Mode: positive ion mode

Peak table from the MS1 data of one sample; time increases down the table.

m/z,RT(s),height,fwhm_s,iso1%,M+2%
128.955,494,5.0e1,3,-,-
139.989,494,2.0e1,7,-,-
115.969,494,1.7e1,5,-,-
143.048,494,1.1e1,6,-,-
128.956,496,5.3e1,13,-,-
114.973,496,1.2e1,2,-,-
228.197,497,5.8e1,3,-,-
228.192,497,6.1e1,12,-,-
102.018,497,2.1e1,9,-,-
111.522,498,9.1e0,6,-,-
211.166,498,1.5e1,4,-,-
175.150,499,1.0e1,6,-,-
172.001,499,8.7e0,4,-,-
115.965,499,1.4e1,4,-,-
143.041,499,1.0e1,6,-,-
229.199,500,9.1e0,9,-,-
130.971,500,6.4e1,81,-,-
184.987,501,1.1e1,7,-,-
145.932,501,1.3e1,6,-,-
159.968,502,1.4e1,7,-,-
143.964,502,1.2e1,6,-,-
100.513,506,2.0e1,39,-,-
143.038,506,8.1e0,4,-,-
241.876,507,2.3e1,4,-,-
497.282,507,1.0e1,11,-,-
171.995,507,1.5e1,17,-,-
128.956,508,4.7e1,5,-,-
111.987,508,2.5e1,16,-,-
145.937,508,1.5e1,7,-,-
102.019,509,1.7e1,4,-,-
111.522,509,1.3e1,3,-,-
186.957,510,4.7e1,9,-,-
265.101,510,1.5e1,4,-,-
111.526,511,1.5e1,9,-,-
159.967,511,1.3e1,7,-,-
117.959,512,1.2e1,6,-,-
114.975,513,1.6e1,6,-,-
113.025,513,9.2e0,4,-,-
111.986,514,2.1e1,8,-,-
140.996,515,1.0e1,7,-,-
117.939,515,8.3e0,5,-,-
169.977,516,1.9e1,6,-,-
112.963,516,1.4e1,7,-,-
130.014,517,2.1e1,4,-,-
113.022,518,1.0e1,4,-,-
186.960,520,4.3e1,6,-,-
141.963,521,4.6e1,5,-,-
154.993,521,2.1e1,4,-,-
110.023,522,3.3e1,29,-,-
130.009,522,1.8e1,9,-,-
139.990,522,1.6e1,9,-,-
145.935,522,1.3e1,4,-,-
115.972,524,1.8e1,8,-,-
137.986,524,9.6e0,3,-,-
145.930,525,1.0e1,3,-,-
111.988,526,2.2e1,14,-,-
112.961,527,1.3e1,9,-,-
110.023,528,2.8e1,6,-,-
130.011,528,2.8e1,4,-,-
288.274,528,8.6e0,3,-,-
169.979,529,1.2e1,4,-,-
112.021,530,5.0e1,66,-,-
143.963,531,1.5e1,25,-,-
241.884,531,1.3e1,5,-,-
117.964,531,1.1e1,4,-,-
128.958,532,4.6e1,3,-,-
130.015,532,1.8e1,13,-,-
100.516,533,2.2e1,5,-,-
186.956,533,4.5e1,17,-,-
153.988,533,1.1e1,4,-,-
143.040,534,9.1e0,3,-,-
145.936,535,1.5e1,8,-,-
102.017,535,1.2e1,4,-,-
241.875,536,1.6e1,3,-,-
154.994,536,1.6e1,4,-,-
128.955,536,6.1e1,36,-,-
141.962,536,3.8e1,5,-,-
112.963,538,1.7e1,13,-,-
139.991,538,1.6e1,4,-,-
114.974,538,1.0e1,3,-,-
100.017,538,9.1e0,3,-,-
112.518,539,1.0e1,2,-,-
184.989,539,1.9e1,6,-,-
141.966,540,4.3e1,30,-,-
158.004,540,3.8e1,23,-,-
115.974,540,1.5e1,4,-,-
143.962,540,1.5e1,6,-,-
143.046,542,1.2e1,7,-,-
258.883,542,1.0e1,6,-,-
143.957,542,2.1e1,3,-,-
100.513,542,1.7e1,16,-,-
159.966,543,1.4e1,4,-,-
149.028,544,1.1e1,8,-,-
795.274,544,2.9e1,4,-,-
404.186,545,5.7e1,4,-,-
121.069,545,5.3e1,8,-,-
474.225,545,5.3e1,3,-,-
281.090,545,2.3e1,6,-,-
267.116,545,5.4e1,7,-,-
186.958,545,4.3e1,19,-,-
488.235,545,1.9e1,2,-,-
366.032,545,1.9e1,6,-,-
139.993,545,1.7e1,7,-,-
169.980,545,1.3e1,6,-,-
165.984,545,9.1e0,5,-,-
112.021,546,4.5e1,20,-,-
466.201,546,3.1e1,8,-,-
410.146,547,4.1e1,6,-,-
474.220,547,4.9e1,4,-,-
795.286,548,2.0e1,3,-,-
113.018,548,9.1e0,10,-,-
425.116,548,2.5e1,3,-,-
143.967,548,1.7e1,5,-,-
112.519,548,8.1e0,4,-,-
141.961,549,4.7e1,9,-,-
102.016,549,1.1e1,6,-,-
404.186,549,5.6e1,2,-,-
102.096,549,9.1e0,3,-,-
130.009,550,1.8e1,6,-,-
106.079,550,8.1e0,5,-,-
115.971,551,1.9e1,9,-,-
130.017,552,1.5e1,3,-,-
171.996,552,8.4e0,4,-,-
145.927,552,8.1e0,4,-,-
111.988,553,2.2e1,6,-,-
143.963,554,1.4e1,8,-,-
182.990,555,1.0e1,2,-,-
143.038,555,9.0e0,3,-,-
130.013,556,1.7e1,3,-,-
154.984,557,1.7e1,4,-,-
409.137,558,8.1e0,4,-,-
112.022,559,4.9e1,9,-,-
130.016,559,2.0e1,3,-,-
112.961,559,1.2e1,11,-,-
111.525,560,1.9e1,21,-,-
115.968,560,2.4e1,4,-,-
111.987,560,1.9e1,5,-,-
113.020,561,8.1e0,3,-,-
141.965,563,3.9e1,4,-,-
139.992,564,2.0e1,8,-,-
186.955,564,4.1e1,6,-,-
102.022,564,1.2e1,5,-,-
154.986,565,1.9e1,5,-,-
145.934,566,1.5e1,10,-,-
113.021,566,1.1e1,2,-,-
241.880,567,1.7e1,6,-,-
111.988,567,1.6e1,3,-,-
112.522,567,1.0e1,4,-,-
112.964,567,8.1e0,5,-,-
128.953,568,4.5e1,4,-,-
130.013,568,2.0e1,4,-,-
182.981,568,2.0e1,5,-,-
186.959,568,3.8e1,2,-,-
111.524,569,1.8e1,4,-,-
159.971,569,1.6e1,4,-,-
102.020,569,1.2e1,4,-,-
184.986,569,1.7e1,7,-,-
113.970,570,5.4e1,29,-,-
100.514,570,2.5e1,8,-,-
115.971,570,2.1e1,9,-,-
130.011,572,2.4e1,11,-,-
112.959,572,1.4e1,4,-,-
169.976,573,1.5e1,3,-,-
184.982,574,1.7e1,4,-,-
241.885,575,1.4e1,3,-,-
110.021,576,2.9e1,3,-,-
139.994,576,2.2e1,3,-,-
113.020,576,1.0e1,4,-,-
128.956,577,4.5e1,18,-,-
158.004,577,3.2e1,15,-,-
101.077,577,8.1e0,5,-,-
171.996,577,1.4e1,9,-,-
140.997,578,1.2e1,5,-,-
159.965,578,9.6e0,8,-,-
112.965,579,1.1e1,5,-,-
112.520,579,1.2e1,7,-,-
186.957,580,4.1e1,10,-,-
275.197,580,1.9e1,5,-,-
110.024,581,2.9e1,31,-,-
113.020,581,1.2e1,15,-,-
154.999,584,1.6e1,5,-,-
1191.004,585,1.0e1,3,-,-
130.972,586,4.7e1,30,-,-
112.966,586,1.2e1,3,-,-
111.524,587,1.8e1,14,-,-
944.021,587,9.4e0,4,-,-
1179.045,587,1.2e1,7,-,-
953.837,587,8.1e0,3,-,-
953.418,588,1.3e1,4,-,-
953.239,588,1.0e1,6,-,-
1179.300,589,1.2e1,5,-,-
953.627,589,9.9e0,7,-,-
186.956,590,3.9e1,8,-,-
139.994,590,1.8e1,6,-,-
944.237,590,1.0e1,4,-,-
117.964,590,1.0e1,4,-,-
141.965,591,4.6e1,22,-,-
1191.511,591,1.3e1,5,-,-
100.514,592,3.0e1,31,-,-
183.079,592,2.5e1,6,-,-
182.986,592,1.6e1,6,-,-
156.985,592,1.3e1,4,-,-
113.971,594,5.3e1,4,-,-
184.986,594,2.0e1,10,-,-
111.989,594,1.7e1,9,-,-
1179.563,595,1.6e1,4,-,-
169.973,596,1.2e1,5,-,-
157.001,596,8.1e0,3,-,-
158.006,596,3.8e1,17,-,-
130.014,597,1.4e1,4,-,-
115.971,598,2.6e1,16,-,-
159.969,599,1.5e1,7,-,-
112.961,600,1.4e1,3,-,-
112.516,601,1.0e1,3,-,-
460.246,602,3.6e1,6,-,-
111.990,602,1.8e1,10,-,-
115.967,602,1.5e1,5,-,-
141.963,603,4.2e1,12,-,-
128.956,603,3.6e1,18,-,-
415.192,603,2.8e1,8,-,-
117.966,603,9.1e0,7,-,-
446.225,604,1.5e1,4,-,-
113.017,604,1.5e1,8,-,-
258.892,604,1.3e1,3,-,-
101.075,605,1.0e1,7,-,-
186.960,605,4.1e1,13,-,-
130.016,606,1.9e1,4,-,-
141.000,607,1.2e1,8,-,-
113.969,609,5.2e1,43,-,-
171.993,609,1.0e1,4,-,-
143.964,610,2.0e1,12,-,-
130.971,610,3.8e1,15,-,-
115.970,610,1.8e1,8,-,-
111.525,611,2.1e1,30,-,-
154.990,611,1.8e1,4,-,-
110.021,612,2.5e1,15,-,-
346.284,613,3.0e1,3,-,-
184.990,613,1.7e1,4,-,-
102.017,613,1.5e1,5,-,-
338.236,613,1.2e1,4,-,-
135.119,614,1.2e1,5,-,-
337.222,614,6.1e1,7,-,-
139.991,614,3.0e1,8,-,-
381.245,614,1.1e1,4,-,-
191.173,614,8.3e0,5,-,-
360.294,615,4.6e1,10,-,-
346.276,615,2.8e1,7,-,-
243.213,615,1.9e1,5,-,-
705.289,616,4.8e1,7,-,-
366.639,616,1.9e1,3,-,-
128.952,617,2.5e1,4,-,-
733.248,617,2.4e1,5,-,-
569.203,617,2.4e1,4,-,-
568.198,617,1.5e1,3,-,-
115.973,617,1.4e1,5,-,-
735.233,617,9.1e0,4,-,-
366.132,617,5.3e1,10,-,-
368.129,617,4.7e1,6,-,-
575.240,617,1.6e1,4,-,-
368.136,618,5.4e1,5,-,-
355.259,618,2.0e1,7,-,-
169.985,618,1.3e1,5,-,-
705.277,618,4.6e1,4,-,-
186.957,618,2.8e1,3,-,-
704.785,618,2.7e1,5,-,-
731.242,619,6.2e1,6,-,-
779.245,619,1.4e1,6,-,-
728.265,620,9.1e0,5,-,-
677.336,620,4.8e1,7,-,-
262.219,620,1.1e1,5,-,-
128.958,621,3.5e1,9,-,-
140.998,621,1.6e1,3,-,-
156.969,621,8.1e0,5,-,-
381.244,621,1.9e1,6,-,-
390.302,622,1.6e1,3,-,-
358.142,622,1.3e1,4,-,-
141.962,622,3.7e1,6,-,-
367.628,622,3.5e1,4,-,-
366.632,622,2.1e1,5,-,-
130.011,622,2.0e1,21,-,-
100.514,623,2.3e1,20,-,-
101.081,623,8.5e0,6,-,-
113.018,624,1.2e1,8,-,-
159.971,624,8.1e0,5,-,-
102.017,625,9.1e0,3,-,-
143.965,626,2.1e1,10,-,-
158.008,626,2.9e1,4,-,-
112.524,627,1.7e1,10,-,-
101.078,627,9.1e0,7,-,-
492.240,627,3.6e1,4,-,-
130.970,627,3.1e1,8,-,-
130.972,628,3.1e1,5,-,-
115.968,628,1.7e1,5,-,-
158.004,629,2.8e1,6,-,-
113.022,629,1.3e1,6,-,-
117.968,629,1.1e1,6,-,-
493.249,629,1.0e1,6,-,-
141.964,630,4.3e1,21,-,-
112.021,630,6.1e1,55,-,-
477.252,630,4.6e1,4,-,-
115.974,631,2.3e1,5,-,-
111.987,631,1.4e1,6,-,-
139.990,631,2.6e1,19,-,-
130.016,631,1.5e1,6,-,-
112.521,632,1.1e1,6,-,-
112.964,632,1.1e1,3,-,-
336.253,633,2.5e1,8,-,-
678.330,633,1.4e1,4,-,-
113.019,633,1.4e1,5,-,-
241.878,633,1.1e1,5,-,-
659.323,633,3.3e1,3,-,-
111.524,633,2.0e1,17,-,-
102.021,633,1.0e1,7,-,-
497.286,634,4.5e1,6,-,-
678.343,634,1.4e1,7,-,-
154.996,634,1.1e1,7,-,-
573.210,634,9.1e0,5,-,-
186.958,634,3.2e1,3,-,-
368.131,634,3.0e1,4,-,-
366.134,634,2.8e1,5,-,-
243.206,634,2.1e1,5,-,-
286.109,634,1.2e1,4,-,-
696.348,635,3.2e1,5,-,-
112.974,635,9.1e0,6,-,-
732.252,635,3.2e1,3,-,-
697.324,635,1.0e1,3,-,-
262.216,636,2.3e1,4,-,-
367.630,636,2.5e1,6,-,-
366.128,636,2.4e1,7,-,-
128.960,637,3.6e1,6,-,-
732.243,637,2.6e1,9,-,-
706.274,637,2.1e1,4,67,-
285.110,637,1.2e1,3,-,-
100.014,637,1.0e1,4,-,-
128.955,637,3.2e1,9,-,-
515.292,637,3.0e1,5,-,-
130.971,637,2.6e1,4,-,-
659.313,637,2.3e1,4,-,-
293.201,637,1.5e1,8,-,-
337.257,639,1.0e1,5,-,-
468.274,640,1.5e1,4,-,-
269.165,640,1.1e1,2,-,-
128.957,641,2.9e1,8,-,-
575.201,641,8.1e0,4,-,-
241.881,641,1.5e1,3,-,-
112.022,642,5.4e1,6,-,-
309.193,642,9.1e0,3,-,-
492.244,642,2.3e1,3,-,-
477.252,643,4.2e1,3,-,-
184.985,643,2.0e1,4,-,-
117.963,643,1.3e1,3,-,-
158.005,644,3.2e1,19,-,-
111.988,644,1.8e1,2,-,-
223.991,644,9.1e0,4,-,-
138.973,644,9.1e0,3,-,-
112.967,645,1.1e1,4,-,-
492.234,645,2.1e1,5,-,-
520.275,646,4.8e1,5,-,-
184.990,646,1.6e1,6,-,-
241.883,646,1.4e1,3,-,-
100.514,647,3.0e1,32,-,-
115.970,647,2.3e1,11,-,-
159.969,647,9.7e0,4,-,-
113.969,648,4.6e1,24,-,-
130.971,648,3.0e1,18,-,-
156.985,648,1.1e1,6,-,-
130.011,649,1.9e1,5,-,-
184.986,650,2.0e1,4,-,-
130.969,651,4.5e1,3,-,-
100.516,651,2.8e1,11,-,-
112.521,651,1.8e1,12,-,-
143.967,652,2.0e1,4,-,-
142.994,652,1.1e1,6,-,-
171.990,652,1.0e1,6,-,-
141.967,653,4.7e1,3,-,-
111.989,653,2.0e1,3,-,-
241.879,653,1.6e1,4,-,-
100.018,653,1.2e1,4,-,-
153.984,653,1.0e1,6,-,-
186.957,654,2.9e1,4,-,-
112.969,655,1.4e1,4,-,-
182.980,656,1.4e1,8,-,-
159.963,656,1.1e1,13,-,-
169.979,656,1.0e1,2,-,-
130.011,657,1.5e1,3,-,-
184.983,658,2.1e1,3,-,-
115.971,658,1.8e1,8,-,-
128.957,659,3.3e1,8,-,-
112.965,659,1.2e1,4,-,-
113.015,659,1.1e1,3,-,-
278.212,660,5.8e1,2,-,-
111.524,660,2.8e1,8,-,-
186.963,661,3.7e1,5,-,-
110.024,661,3.4e1,46,-,-
348.113,661,1.1e1,3,-,-
184.985,662,2.2e1,3,-,-
111.985,662,1.3e1,5,-,-
143.965,662,1.8e1,5,-,-
115.971,663,2.4e1,21,-,-
158.004,664,3.1e1,17,-,-
